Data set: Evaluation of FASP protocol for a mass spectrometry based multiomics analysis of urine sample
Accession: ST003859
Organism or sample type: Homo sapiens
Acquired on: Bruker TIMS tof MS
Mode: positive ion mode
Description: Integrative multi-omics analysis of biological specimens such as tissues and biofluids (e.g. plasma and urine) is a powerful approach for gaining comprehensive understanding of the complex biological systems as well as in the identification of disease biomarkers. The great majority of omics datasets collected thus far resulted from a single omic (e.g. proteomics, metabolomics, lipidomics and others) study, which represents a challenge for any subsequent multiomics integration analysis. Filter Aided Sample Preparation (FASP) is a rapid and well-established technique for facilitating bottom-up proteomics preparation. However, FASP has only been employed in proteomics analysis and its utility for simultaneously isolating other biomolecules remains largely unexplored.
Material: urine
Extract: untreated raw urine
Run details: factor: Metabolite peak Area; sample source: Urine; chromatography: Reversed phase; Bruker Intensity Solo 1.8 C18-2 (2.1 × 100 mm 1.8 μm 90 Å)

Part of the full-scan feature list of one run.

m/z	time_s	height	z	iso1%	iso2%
369.346	879	1.8e3	-	-	-
405.057	881	2.0e3	-	-	-
445.049	883	2.9e3	-	-	-
467.031	886	4.3e3	-	-	-
289.149	888	4.4e3	1	17	-
299.157	890	4.9e3	1	23	-
705.577	894	1.8e3	-	-	-
319.219	895	3.0e3	1	28	-
399.339	896	2.3e3	-	-	-
385.326	897	3.3e3	-	-	-
204.135	907	4.4e3	1	20	-
413.130	909	3.7e3	1	29	13
331.219	909	3.3e3	-	-	-
315.131	912	4.5e3	-	-	-
235.166	912	2.8e3	-	-	-
221.114	913	5.7e3	1	16	-
61.039	913	2.1e3	-	-	-
337.207	915	1.7e3	-	-	-
258.239	916	2.8e3	-	-	-
300.160	918	4.9e3	-	-	-
398.836	918	3.0e3	-	-	-
280.220	918	2.9e3	-	-	-
277.175	927	2.9e3	-	-	-
405.254	930	2.0e3	1	39	-
281.168	931	3.6e3	-	-	-
361.229	931	5.0e3	1	19	-
161.094	932	2.2e3	-	-	-
411.087	943	2.6e3	-	-	-
787.656	944	7.4e3	-	-	-
335.120	948	1.9e3	-	-	-
291.225	951	2.6e3	-	-	-
478.322	951	2.3e3	-	-	-
812.659	957	2.7e3	-	-	-
731.595	958	3.0e3	-	-	-
57.069	958	3.0e3	-	-	-
38.963	959	2.2e3	-	-	-
205.083	960	2.8e3	1	15	-
149.021	960	4.4e3	-	-	-
785.641	964	4.6e3	-	-	-
786.643	966	2.1e3	-	-	-
